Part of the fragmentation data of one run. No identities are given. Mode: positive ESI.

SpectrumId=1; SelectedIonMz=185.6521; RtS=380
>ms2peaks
(89.051,999)
(62.922,172)
(71.078,143)
(133.073,132)
(67.047,127)
(69.063,114)
(81.062,109)
(77.031,105)
(95.076,95)
(91.045,94)
(87.035,91)
(73.021,81)
(79.046,71)
(64.920,69)
(70.058,66)
(109.089,63)
(85.093,56)
(83.077,55)

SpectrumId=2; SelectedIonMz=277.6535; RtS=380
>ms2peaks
(89.059,999)
(71.085,171)
(62.929,166)
(133.085,122)
(77.038,114)
(67.054,106)
(69.069,102)
(81.069,97)
(95.085,96)
(91.054,91)
(87.044,82)
(64.926,79)
(73.028,79)
(79.054,79)
(109.100,70)
(70.065,62)
(83.085,62)
(85.101,61)

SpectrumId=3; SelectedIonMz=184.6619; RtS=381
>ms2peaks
(89.059,999)
(62.929,231)
(71.085,189)
(67.053,177)
(133.086,155)
(69.069,137)
(81.070,130)
(87.044,112)
(91.053,111)
(77.038,106)
(79.054,105)
(64.927,92)
(95.085,92)
(70.065,86)
(109.100,77)
(73.028,76)
(83.086,76)
(85.101,65)

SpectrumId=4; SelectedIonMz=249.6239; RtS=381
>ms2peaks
(89.060,999)
(62.928,202)
(71.085,181)
(133.086,129)
(95.085,125)
(67.054,113)
(77.038,109)
(87.044,106)
(91.054,104)
(81.069,99)
(69.070,99)
(70.065,98)
(79.054,96)
(83.085,84)
(73.028,76)
(64.926,76)
(93.069,73)
(85.101,72)

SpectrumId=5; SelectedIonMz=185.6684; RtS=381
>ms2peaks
(89.059,999)
(62.929,268)
(71.085,205)
(133.085,180)
(67.053,170)
(69.069,169)
(87.044,138)
(77.038,132)
(81.069,130)
(91.054,130)
(73.028,126)
(95.085,123)
(83.085,121)
(85.101,111)
(109.100,110)
(64.927,109)
(93.069,104)
(70.066,83)

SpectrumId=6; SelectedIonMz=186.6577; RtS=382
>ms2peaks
(89.059,999)
(62.928,226)
(71.085,169)
(77.038,160)
(95.085,153)
(81.069,153)
(69.069,151)
(91.054,148)
(87.043,134)
(133.086,129)
(64.926,124)
(67.054,123)
(73.028,115)
(70.065,114)
(71.049,105)
(109.101,91)
(83.085,91)
(79.054,82)

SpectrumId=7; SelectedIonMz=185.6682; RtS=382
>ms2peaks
(89.059,999)
(62.929,249)
(71.085,199)
(133.085,184)
(69.070,173)
(67.054,166)
(95.085,148)
(81.069,134)
(87.043,132)
(77.038,127)
(91.054,123)
(73.028,113)
(83.085,108)
(70.065,107)
(85.101,101)
(64.927,100)
(79.054,95)
(109.101,88)

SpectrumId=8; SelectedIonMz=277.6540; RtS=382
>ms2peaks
(89.059,999)
(62.928,304)
(69.069,202)
(71.085,202)
(133.086,176)
(67.054,175)
(77.038,157)
(87.044,155)
(81.069,153)
(95.085,150)
(91.053,139)
(73.029,131)
(109.101,129)
(70.065,127)
(83.085,121)
(64.927,119)
(93.069,105)
(79.054,98)

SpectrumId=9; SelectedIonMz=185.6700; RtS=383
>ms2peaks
(89.059,999)
(62.929,287)
(71.085,283)
(69.069,204)
(67.054,204)
(95.085,194)
(91.054,169)
(77.038,163)
(133.086,152)
(64.926,145)
(81.070,142)
(85.101,141)
(79.054,139)
(70.065,136)
(109.100,127)
(87.044,127)
(83.085,104)
(73.028,100)

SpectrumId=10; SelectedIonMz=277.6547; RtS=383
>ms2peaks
(89.059,999)
(62.929,294)
(71.085,215)
(81.070,192)
(67.053,186)
(95.085,172)
(77.038,170)
(69.069,161)
(91.054,150)
(64.927,140)
(133.086,139)
(79.054,135)
(70.065,122)
(87.044,122)
(71.048,118)
(93.069,112)
(109.100,106)
(85.101,103)

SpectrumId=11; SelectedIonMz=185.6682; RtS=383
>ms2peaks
(89.060,999)
(62.929,315)
(71.085,274)
(69.070,214)
(133.085,200)
(67.053,198)
(81.069,173)
(95.084,167)
(91.054,149)
(73.028,124)
(64.927,122)
(85.100,122)
(77.038,122)
(83.085,117)
(87.043,117)
(79.054,105)
(71.049,101)
(60.081,95)

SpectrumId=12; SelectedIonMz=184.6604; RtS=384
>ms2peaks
(89.059,999)
(62.928,355)
(71.085,217)
(95.085,207)
(69.069,202)
(133.086,198)
(77.038,193)
(67.054,188)
(87.044,186)
(91.054,182)
(81.069,169)
(79.054,158)
(70.065,155)
(83.085,131)
(73.028,131)
(93.068,126)
(109.100,124)
(64.927,120)

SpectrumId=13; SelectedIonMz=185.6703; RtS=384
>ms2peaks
(89.059,999)
(62.929,370)
(71.085,242)
(81.069,231)
(95.085,227)
(69.069,215)
(91.054,209)
(67.054,175)
(70.065,156)
(73.028,143)
(133.085,143)
(77.038,141)
(87.044,141)
(64.927,140)
(83.085,137)
(93.069,125)
(109.101,123)
(79.054,119)

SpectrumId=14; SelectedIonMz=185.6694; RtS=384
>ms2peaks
(89.059,999)
(62.928,363)
(71.085,250)
(67.054,236)
(91.054,236)
(81.069,233)
(77.038,216)
(69.069,199)
(87.043,182)
(133.086,176)
(70.065,170)
(95.085,150)
(64.927,142)
(73.028,140)
(79.054,131)
(60.081,123)
(109.100,120)
(85.101,120)

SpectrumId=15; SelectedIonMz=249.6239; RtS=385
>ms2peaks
(89.059,999)
(62.929,362)
(71.085,296)
(69.069,210)
(91.054,199)
(95.085,193)
(81.069,191)
(67.053,175)
(133.085,165)
(64.927,153)
(77.039,143)
(87.044,137)
(73.028,131)
(79.054,126)
(85.101,117)
(70.066,116)
(83.085,108)
(60.080,107)

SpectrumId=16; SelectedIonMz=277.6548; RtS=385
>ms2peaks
(89.059,999)
(62.929,377)
(91.054,291)
(71.085,288)
(67.054,239)
(69.070,220)
(77.038,214)
(81.070,210)
(133.085,197)
(95.085,183)
(87.043,167)
(70.065,166)
(109.101,146)
(64.927,143)
(79.053,125)
(83.085,124)
(85.101,124)
(73.028,110)

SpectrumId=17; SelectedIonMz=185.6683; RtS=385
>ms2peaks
(89.059,999)
(62.929,376)
(91.053,294)
(71.085,268)
(67.054,207)
(69.069,196)
(81.070,185)
(64.927,182)
(95.085,181)
(77.038,171)
(70.065,166)
(83.085,160)
(133.086,147)
(109.100,141)
(85.101,134)
(87.043,133)
(73.027,121)
(93.069,110)

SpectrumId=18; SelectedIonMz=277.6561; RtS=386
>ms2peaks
(89.059,999)
(62.928,388)
(71.085,302)
(91.054,293)
(95.085,243)
(69.070,239)
(67.053,224)
(77.038,208)
(70.065,186)
(133.086,169)
(64.927,162)
(83.085,160)
(93.069,158)
(81.070,158)
(79.054,151)
(73.028,136)
(87.044,135)
(109.100,117)

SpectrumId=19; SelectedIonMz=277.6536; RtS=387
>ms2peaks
(89.059,999)
(62.928,451)
(71.085,358)
(69.069,229)
(67.054,227)
(77.038,213)
(81.070,210)
(95.085,205)
(133.086,193)
(91.053,183)
(73.028,169)
(85.101,164)
(79.053,159)
(64.926,159)
(83.085,151)
(70.065,150)
(93.069,148)
(109.100,133)

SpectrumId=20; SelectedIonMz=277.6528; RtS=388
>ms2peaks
(89.059,999)
(62.929,392)
(71.085,304)
(69.070,248)
(67.054,240)
(81.069,236)
(95.085,198)
(77.038,195)
(91.054,188)
(64.927,187)
(133.086,185)
(85.101,179)
(73.028,173)
(83.085,164)
(93.069,153)
(70.065,152)
(79.054,141)
(109.100,132)

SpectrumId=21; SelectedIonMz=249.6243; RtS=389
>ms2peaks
(89.059,999)
(62.929,457)
(71.085,412)
(69.070,295)
(81.069,288)
(67.054,244)
(70.065,232)
(64.927,210)
(77.038,210)
(95.085,205)
(85.101,198)
(109.100,195)
(71.049,183)
(83.085,177)
(91.054,173)
(73.028,170)
(87.044,166)
(133.086,163)

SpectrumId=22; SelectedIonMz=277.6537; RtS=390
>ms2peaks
(89.060,999)
(71.085,451)
(62.928,360)
(67.054,297)
(69.070,297)
(81.069,279)
(95.085,278)
(77.038,221)
(73.028,218)
(133.087,218)
(83.085,207)
(71.049,195)
(70.065,188)
(91.053,188)
(85.101,186)
(109.100,182)
(64.927,167)
(87.044,163)

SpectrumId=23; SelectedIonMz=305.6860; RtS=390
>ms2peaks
(89.059,999)
(71.085,608)
(62.928,443)
(69.069,340)
(95.085,323)
(81.069,322)
(77.038,299)
(67.054,287)
(91.054,277)
(83.085,260)
(87.044,226)
(85.100,225)
(64.927,193)
(133.085,192)
(73.028,190)
(109.100,186)
(71.049,153)
(70.065,151)

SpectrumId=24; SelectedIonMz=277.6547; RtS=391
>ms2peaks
(89.059,999)
(71.085,500)
(62.928,443)
(67.054,324)
(69.070,324)
(95.085,311)
(81.070,290)
(77.038,230)
(73.028,225)
(91.054,215)
(70.065,214)
(87.043,210)
(133.086,200)
(85.101,192)
(83.085,177)
(79.054,176)
(64.927,156)
(109.101,151)

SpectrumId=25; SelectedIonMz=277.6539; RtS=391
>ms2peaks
(89.059,999)
(62.929,427)
(71.085,425)
(67.054,314)
(81.069,289)
(69.070,269)
(95.085,231)
(73.028,228)
(70.065,209)
(64.927,205)
(77.038,200)
(91.054,198)
(133.085,192)
(87.044,189)
(83.085,177)
(71.049,174)
(79.054,162)
(85.101,161)

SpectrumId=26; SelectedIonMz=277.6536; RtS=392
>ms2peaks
(89.059,999)
(62.928,415)
(71.085,407)
(69.069,292)
(81.069,280)
(67.054,265)
(95.085,264)
(83.085,200)
(133.086,198)
(77.038,172)
(73.028,165)
(85.100,153)
(64.927,151)
(91.053,150)
(70.065,145)
(109.100,134)
(87.044,133)
(79.054,125)

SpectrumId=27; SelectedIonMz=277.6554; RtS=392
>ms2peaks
(89.059,999)
(71.085,470)
(62.929,421)
(69.070,337)
(81.069,300)
(67.054,300)
(95.084,256)
(73.028,243)
(87.043,240)
(83.085,204)
(91.054,201)
(64.926,200)
(77.038,196)
(133.086,185)
(70.065,175)
(79.054,171)
(71.049,160)
(109.100,159)

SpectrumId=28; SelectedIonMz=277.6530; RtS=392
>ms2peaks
(89.059,999)
(62.929,375)
(71.085,362)
(81.069,301)
(69.069,276)
(133.086,268)
(77.038,254)
(87.043,237)
(67.054,235)
(95.085,223)
(70.065,219)
(73.028,217)
(109.100,193)
(83.085,191)
(64.927,179)
(79.054,176)
(93.069,175)
(91.054,173)

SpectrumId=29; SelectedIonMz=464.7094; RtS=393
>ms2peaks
(89.060,999)
(62.929,351)
(71.085,310)
(67.054,256)
(69.070,240)
(70.065,216)
(77.038,209)
(133.085,207)
(95.085,198)
(91.054,197)
(81.069,192)
(85.100,191)
(87.044,185)
(73.028,162)
(83.085,157)
(64.927,155)
(71.049,150)
(79.054,140)

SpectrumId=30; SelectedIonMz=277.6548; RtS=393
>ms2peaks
(89.059,999)
(62.928,382)
(71.085,307)
(67.054,259)
(69.069,239)
(81.069,232)
(133.085,204)
(95.085,202)
(73.027,179)
(109.101,168)
(79.054,167)
(64.927,165)
(91.054,165)
(83.085,160)
(71.049,152)
(70.065,151)
(77.038,149)
(87.044,138)

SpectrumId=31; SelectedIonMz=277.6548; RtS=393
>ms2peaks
(89.059,999)
(62.929,460)
(69.070,319)
(71.085,296)
(81.069,286)
(73.028,250)
(67.054,240)
(91.054,212)
(95.085,198)
(133.087,188)
(64.927,183)
(70.065,179)
(109.100,173)
(77.038,171)
(71.049,157)
(83.085,156)
(87.044,155)
(85.100,143)

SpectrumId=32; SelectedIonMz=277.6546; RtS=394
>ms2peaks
(89.059,999)
(62.928,367)
(71.085,271)
(67.054,236)
(69.070,229)
(81.069,226)
(95.085,226)
(133.085,218)
(73.028,193)
(91.053,172)
(83.085,162)
(85.101,160)
(64.927,159)
(79.054,152)
(71.049,149)
(77.038,140)
(93.069,138)
(87.043,133)

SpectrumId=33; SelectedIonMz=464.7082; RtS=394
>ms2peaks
(89.060,999)
(62.929,334)
(71.085,324)
(133.086,293)
(67.054,260)
(81.070,254)
(69.069,230)
(95.085,208)
(77.038,206)
(73.028,188)
(87.043,177)
(91.054,160)
(83.085,159)
(85.101,157)
(64.927,155)
(71.048,155)
(60.080,140)
(70.065,132)

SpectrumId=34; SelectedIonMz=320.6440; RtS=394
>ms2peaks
(89.059,999)
(62.929,337)
(71.085,292)
(95.085,270)
(67.054,263)
(69.070,257)
(81.070,245)
(133.086,243)
(73.028,211)
(71.049,189)
(77.038,184)
(60.080,180)
(64.927,177)
(87.043,176)
(70.065,176)
(91.054,175)
(79.054,155)
(83.085,150)

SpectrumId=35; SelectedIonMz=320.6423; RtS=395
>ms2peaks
(89.059,999)
(62.929,313)
(71.085,305)
(133.085,257)
(69.069,253)
(67.054,240)
(81.069,231)
(95.085,219)
(60.080,198)
(83.085,181)
(73.028,179)
(91.054,178)
(71.049,175)
(77.038,162)
(64.927,152)
(109.100,145)
(79.054,140)
(87.044,135)

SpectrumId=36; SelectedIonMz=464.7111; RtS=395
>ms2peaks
(89.059,999)
(71.085,324)
(62.928,320)
(60.080,299)
(69.069,284)
(133.086,245)
(81.070,238)
(67.054,225)
(95.085,225)
(91.054,198)
(83.085,197)
(77.038,187)
(109.101,183)
(79.053,171)
(64.927,164)
(73.028,162)
(71.049,162)
(87.044,154)

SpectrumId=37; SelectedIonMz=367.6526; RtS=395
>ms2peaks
(89.059,999)
(71.085,317)
(60.081,280)
(62.929,280)
(67.054,234)
(133.085,232)
(69.069,216)
(81.070,179)
(73.028,171)
(83.085,160)
(91.054,160)
(95.085,155)
(71.049,140)
(79.054,139)
(109.100,139)
(77.038,133)
(87.043,129)
(197.080,122)

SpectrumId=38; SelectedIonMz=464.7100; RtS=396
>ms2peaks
(89.059,999)
(60.080,313)
(62.928,306)
(71.085,269)
(69.069,262)
(133.086,249)
(67.054,211)
(81.069,200)
(91.053,198)
(95.085,192)
(87.043,185)
(77.038,170)
(79.054,169)
(73.028,169)
(83.085,157)
(71.049,152)
(197.080,118)
(64.927,112)

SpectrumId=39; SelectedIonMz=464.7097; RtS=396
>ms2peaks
(89.059,999)
(60.080,286)
(62.928,256)
(71.085,248)
(69.069,221)
(67.054,218)
(133.086,211)
(81.069,190)
(95.085,168)
(73.028,160)
(71.049,154)
(79.054,153)
(87.043,151)
(83.085,144)
(93.069,142)
(77.038,138)
(64.927,131)
(91.053,115)

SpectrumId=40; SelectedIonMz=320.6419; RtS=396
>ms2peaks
(89.059,999)
(62.929,267)
(60.080,234)
(71.085,234)
(133.086,221)
(69.070,204)
(81.069,197)
(73.028,192)
(67.054,185)
(95.085,175)
(71.049,168)
(87.044,159)
(77.038,152)
(91.054,150)
(79.054,138)
(83.085,133)
(73.064,127)
(197.081,123)

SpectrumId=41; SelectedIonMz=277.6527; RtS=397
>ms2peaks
(89.059,999)
(62.929,243)
(71.085,232)
(69.069,215)
(133.086,204)
(95.085,204)
(60.080,189)
(81.069,184)
(83.085,153)
(67.054,152)
(71.049,145)
(73.028,140)
(87.044,136)
(91.053,130)
(77.038,126)
(79.054,112)
(109.100,111)
(85.100,109)

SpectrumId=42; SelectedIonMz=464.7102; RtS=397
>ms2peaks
(89.059,999)
(71.085,244)
(133.085,216)
(62.928,208)
(69.069,192)
(60.080,179)
(95.085,175)
(67.053,157)
(81.069,150)
(73.028,137)
(71.049,124)
(73.064,116)
(85.101,116)
(91.054,112)
(197.080,110)
(79.054,109)
(77.038,106)
(70.065,105)

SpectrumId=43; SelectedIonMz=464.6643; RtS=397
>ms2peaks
(89.051,999)
(71.078,260)
(62.922,256)
(67.047,224)
(133.073,207)
(95.076,202)
(87.035,197)
(69.063,187)
(60.075,162)
(73.021,155)
(81.061,153)
(91.045,148)
(71.042,139)
(73.057,130)
(83.077,127)
(77.031,123)
(85.092,118)
(197.061,118)

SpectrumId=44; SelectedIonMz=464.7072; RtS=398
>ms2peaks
(89.059,999)
(71.085,226)
(62.928,223)
(133.085,209)
(69.070,196)
(67.054,170)
(95.085,162)
(81.069,157)
(60.080,148)
(83.085,137)
(73.028,133)
(87.043,131)
(71.049,120)
(197.080,105)
(70.065,99)
(109.100,97)
(91.054,96)
(93.069,93)

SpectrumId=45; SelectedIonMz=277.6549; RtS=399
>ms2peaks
(89.059,999)
(71.085,245)
(133.085,224)
(62.928,203)
(69.069,201)
(67.054,181)
(95.085,156)
(81.069,147)
(87.044,134)
(71.049,130)
(79.054,113)
(83.085,113)
(77.038,111)
(60.080,108)
(73.028,102)
(85.100,101)
(109.101,99)
(64.927,98)

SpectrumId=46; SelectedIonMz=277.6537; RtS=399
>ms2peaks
(89.059,999)
(62.929,239)
(71.085,224)
(69.069,206)
(133.085,200)
(67.054,194)
(95.085,159)
(81.069,151)
(73.028,122)
(91.054,113)
(71.049,110)
(85.101,109)
(83.084,107)
(60.080,103)
(77.038,99)
(87.043,97)
(109.101,96)
(70.065,94)

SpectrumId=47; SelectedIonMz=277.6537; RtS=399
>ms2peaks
(89.059,999)
(71.085,206)
(133.085,204)
(62.929,195)
(69.070,169)
(73.028,163)
(81.069,154)
(95.085,153)
(67.053,147)
(87.044,122)
(60.080,105)
(71.049,96)
(91.054,91)
(70.065,90)
(64.927,89)
(83.085,85)
(77.038,85)
(85.101,83)

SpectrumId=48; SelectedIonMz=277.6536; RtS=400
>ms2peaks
(89.059,999)
(71.085,214)
(133.085,204)
(62.928,201)
(67.054,181)
(81.070,167)
(69.069,163)
(95.085,140)
(87.044,116)
(73.028,114)
(83.085,110)
(70.065,101)
(77.038,91)
(91.053,87)
(64.927,86)
(109.101,86)
(60.081,85)
(85.101,83)

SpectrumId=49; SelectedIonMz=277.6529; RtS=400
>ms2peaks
(89.059,999)
(71.085,195)
(133.086,177)
(62.929,159)
(81.069,144)
(67.053,141)
(95.085,138)
(69.069,132)
(73.028,125)
(87.044,105)
(91.054,100)
(77.038,97)
(83.085,90)
(85.100,86)
(70.065,81)
(60.080,75)
(64.927,74)
(79.054,73)

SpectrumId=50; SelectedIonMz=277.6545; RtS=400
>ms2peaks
(89.059,999)
(71.085,222)
(62.929,181)
(69.070,179)
(133.086,176)
(95.085,161)
(81.069,152)
(73.028,137)
(67.054,121)
(83.085,120)
(77.038,116)
(79.053,111)
(91.054,105)
(87.044,94)
(71.049,94)
(60.080,90)
(70.066,90)
(109.100,90)

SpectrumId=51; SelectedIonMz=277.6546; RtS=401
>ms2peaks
(89.059,999)
(62.929,199)
(71.085,189)
(133.086,159)
(69.070,137)
(67.054,127)
(81.069,126)
(73.028,110)
(95.085,109)
(83.085,95)
(77.038,92)
(87.044,89)
(91.054,87)
(64.926,82)
(85.101,79)
(109.101,78)
(93.069,72)
(70.065,71)

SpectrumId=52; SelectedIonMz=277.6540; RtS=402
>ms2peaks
(89.059,999)
(62.928,179)
(71.085,178)
(81.069,153)
(69.069,143)
(133.086,143)
(67.054,140)
(95.085,134)
(87.043,109)
(91.054,108)
(83.085,106)
(77.038,99)
(73.028,89)
(60.080,84)
(79.053,82)
(70.065,79)
(93.069,78)
(109.101,76)

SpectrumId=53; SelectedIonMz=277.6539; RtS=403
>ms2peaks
(89.059,999)
(62.929,223)
(71.085,208)
(67.054,165)
(81.069,154)
(133.086,152)
(95.085,144)
(69.069,142)
(79.054,119)
(109.101,117)
(83.085,111)
(85.100,110)
(60.081,107)
(77.038,106)
(93.069,91)
(91.053,89)
(87.044,85)
(123.080,79)

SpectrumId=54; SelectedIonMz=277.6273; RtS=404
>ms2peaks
(89.051,999)
(62.923,250)
(71.078,224)
(95.076,216)
(69.063,213)
(81.062,210)
(67.047,205)
(133.074,172)
(87.035,152)
(83.077,134)
(77.031,133)
(109.090,128)
(64.921,109)
(71.042,106)
(79.046,97)
(73.021,95)
(85.093,93)
(91.044,92)

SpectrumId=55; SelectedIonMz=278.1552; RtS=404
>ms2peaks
(89.060,999)
(71.085,222)
(62.928,191)
(69.070,178)
(81.069,164)
(67.054,150)
(133.086,145)
(95.085,143)
(70.065,118)
(77.037,114)
(83.085,109)
(79.054,108)
(71.049,107)
(109.100,107)
(87.044,105)
(91.054,102)
(73.028,97)
(93.069,96)

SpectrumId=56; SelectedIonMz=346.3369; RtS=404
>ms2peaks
(89.059,999)
(71.085,221)
(62.929,203)
(81.069,191)
(67.054,183)
(95.085,173)
(69.070,168)
(133.085,149)
(91.054,131)
(70.065,128)
(87.044,123)
(77.038,115)
(79.054,109)
(83.085,109)
(85.100,106)
(93.070,106)
(64.926,105)
(109.100,101)

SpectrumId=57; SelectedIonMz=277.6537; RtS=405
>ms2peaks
(89.059,999)
(71.085,232)
(62.929,203)
(69.069,184)
(81.069,156)
(133.085,150)
(67.054,140)
(95.085,137)
(83.085,129)
(87.043,124)
(109.100,117)
(77.038,115)
(93.069,110)
(73.028,108)
(64.927,106)
(70.065,99)
(91.054,98)
(85.101,87)

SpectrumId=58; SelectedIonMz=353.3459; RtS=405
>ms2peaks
(89.059,999)
(62.929,274)
(71.085,269)
(95.085,208)
(69.070,201)
(67.054,193)
(133.085,175)
(81.069,168)
(109.101,133)
(91.053,133)
(77.038,131)
(79.054,128)
(83.085,127)
(70.065,120)
(87.043,116)
(64.926,110)
(71.049,109)
(93.069,104)

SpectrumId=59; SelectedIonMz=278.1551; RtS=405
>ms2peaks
(89.059,999)
(71.085,249)
(62.928,220)
(67.054,212)
(81.069,194)
(69.069,170)
(95.085,169)
(77.038,153)
(133.086,146)
(83.085,134)
(109.101,127)
(87.043,117)
(85.100,109)
(71.049,109)
(60.081,104)
(64.927,100)
(73.028,98)
(91.054,97)

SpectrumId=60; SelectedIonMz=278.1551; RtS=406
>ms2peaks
(89.059,999)
(71.085,283)
(62.929,255)
(81.069,240)
(95.085,206)
(69.070,181)
(67.054,171)
(133.086,155)
(85.101,135)
(83.085,123)
(73.028,122)
(77.037,117)
(87.043,115)
(91.054,113)
(64.927,108)
(109.100,108)
(79.053,103)
(71.049,94)

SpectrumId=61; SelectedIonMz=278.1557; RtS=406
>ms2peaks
(89.059,999)
(71.085,264)
(62.928,261)
(67.054,192)
(95.085,189)
(81.069,184)
(69.069,170)
(133.086,169)
(87.043,157)
(91.054,142)
(77.038,136)
(85.101,113)
(83.085,111)
(64.926,107)
(60.081,104)
(79.054,103)
(109.101,100)
(70.065,97)

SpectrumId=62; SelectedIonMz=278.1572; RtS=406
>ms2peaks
(89.059,999)
(71.085,300)
(62.928,293)
(69.069,237)
(133.085,206)
(81.069,203)
(67.054,198)
(95.085,188)
(83.085,167)
(109.100,150)
(79.054,142)
(85.101,142)
(87.044,137)
(73.028,136)
(93.069,130)
(77.038,125)
(64.927,124)
(91.054,122)

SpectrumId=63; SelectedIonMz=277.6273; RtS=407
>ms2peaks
(89.051,999)
(62.923,329)
(81.062,258)
(71.078,252)
(69.063,216)
(95.076,213)
(67.047,193)
(133.074,160)
(64.920,158)
(85.092,145)
(79.046,132)
(83.077,128)
(91.045,127)
(70.058,125)
(87.035,119)
(60.074,118)
(77.031,117)
(73.021,116)

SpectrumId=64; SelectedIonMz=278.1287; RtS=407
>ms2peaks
(89.051,999)
(71.078,349)
(62.922,327)
(67.047,262)
(81.061,245)
(69.063,225)
(95.076,221)
(133.073,186)
(109.090,171)
(83.077,170)
(77.031,166)
(91.045,163)
(87.035,156)
(73.021,148)
(64.920,146)
(70.059,145)
(79.046,144)
(93.060,133)

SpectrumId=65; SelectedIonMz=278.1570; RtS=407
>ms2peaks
(89.059,999)
(62.928,395)
(71.085,311)
(81.070,258)
(67.054,254)
(95.085,240)
(69.069,226)
(133.086,177)
(73.028,175)
(70.065,169)
(77.038,163)
(87.044,151)
(79.053,151)
(60.080,149)
(91.053,142)
(64.927,134)
(83.085,130)
(109.101,128)

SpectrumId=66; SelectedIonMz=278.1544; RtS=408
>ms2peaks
(89.059,999)
(81.069,284)
(71.085,281)
(62.929,273)
(69.070,256)
(95.085,220)
(67.054,201)
(133.086,191)
(91.054,169)
(87.044,165)
(60.080,163)
(109.100,156)
(79.053,155)
(77.038,152)
(83.085,138)
(70.065,134)
(64.927,133)
(85.101,130)

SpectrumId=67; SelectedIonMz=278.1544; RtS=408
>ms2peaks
(89.060,999)
(62.929,380)
(71.085,324)
(67.054,281)
(81.069,270)
(69.070,262)
(95.085,245)
(133.086,212)
(70.065,180)
(77.038,159)
(91.054,156)
(83.085,151)
(85.101,144)
(87.044,137)
(64.927,134)
(71.049,133)
(93.069,132)
(60.081,130)

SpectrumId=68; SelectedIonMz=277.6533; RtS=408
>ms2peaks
(89.059,999)
(62.929,352)
(71.085,315)
(81.069,250)
(69.069,250)
(67.054,247)
(95.085,230)
(83.085,203)
(133.086,185)
(91.054,179)
(85.101,172)
(77.038,168)
(70.065,165)
(73.028,163)
(79.054,163)
(109.101,158)
(87.043,147)
(93.069,143)

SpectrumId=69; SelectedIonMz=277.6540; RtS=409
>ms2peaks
(89.059,999)
(62.928,353)
(71.085,318)
(67.054,310)
(95.085,282)
(81.070,278)
(69.070,255)
(83.085,220)
(64.927,179)
(133.085,174)
(79.054,172)
(73.028,167)
(109.101,167)
(91.054,160)
(70.065,159)
(93.069,155)
(71.049,149)
(77.038,149)

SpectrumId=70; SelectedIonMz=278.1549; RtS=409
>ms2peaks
(89.059,999)
(62.929,407)
(71.085,371)
(67.054,320)
(81.069,301)
(95.085,275)
(69.070,225)
(91.053,209)
(133.086,200)
(109.101,182)
(77.038,178)
(64.927,175)
(83.085,165)
(70.065,158)
(79.054,152)
(85.100,151)
(71.049,149)
(87.044,144)

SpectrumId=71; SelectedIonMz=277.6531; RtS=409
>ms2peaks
(89.059,999)
(71.085,354)
(62.928,351)
(69.070,314)
(67.053,303)
(81.069,269)
(95.085,263)
(83.085,223)
(91.054,219)
(77.038,214)
(64.927,202)
(109.101,200)
(133.087,199)
(70.065,196)
(85.101,182)
(87.044,160)
(73.028,153)
(79.054,148)

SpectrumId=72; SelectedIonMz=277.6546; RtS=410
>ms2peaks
(89.059,999)
(62.928,427)
(71.085,378)
(95.084,367)
(81.069,327)
(67.054,322)
(69.069,306)
(85.100,227)
(87.043,214)
(133.086,210)
(77.038,199)
(109.100,193)
(83.085,192)
(91.053,191)
(79.054,187)
(60.081,186)
(73.028,166)
(93.069,162)

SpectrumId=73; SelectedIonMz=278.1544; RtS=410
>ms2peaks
(89.059,999)
(71.085,405)
(62.928,390)
(67.054,327)
(81.069,310)
(69.069,309)
(95.085,259)
(77.038,230)
(109.100,230)
(64.927,206)
(133.085,203)
(83.085,189)
(79.053,187)
(73.028,177)
(87.043,175)
(91.054,171)
(85.101,167)
(70.065,165)

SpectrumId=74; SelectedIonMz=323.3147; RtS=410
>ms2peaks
(89.059,999)
(71.085,426)
(62.929,421)
(69.069,298)
(67.054,283)
(81.069,275)
(77.038,253)
(95.085,245)
(133.085,223)
(91.054,192)
(85.101,190)
(70.064,186)
(83.085,177)
(64.927,167)
(60.081,167)
(79.054,153)
(87.043,152)
(109.100,150)

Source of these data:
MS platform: 6540 Q-TOF LC/MS
Preparation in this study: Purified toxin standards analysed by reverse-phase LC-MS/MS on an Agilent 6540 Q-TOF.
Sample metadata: material: azaspiracid AZA-7; run type: standard
Project: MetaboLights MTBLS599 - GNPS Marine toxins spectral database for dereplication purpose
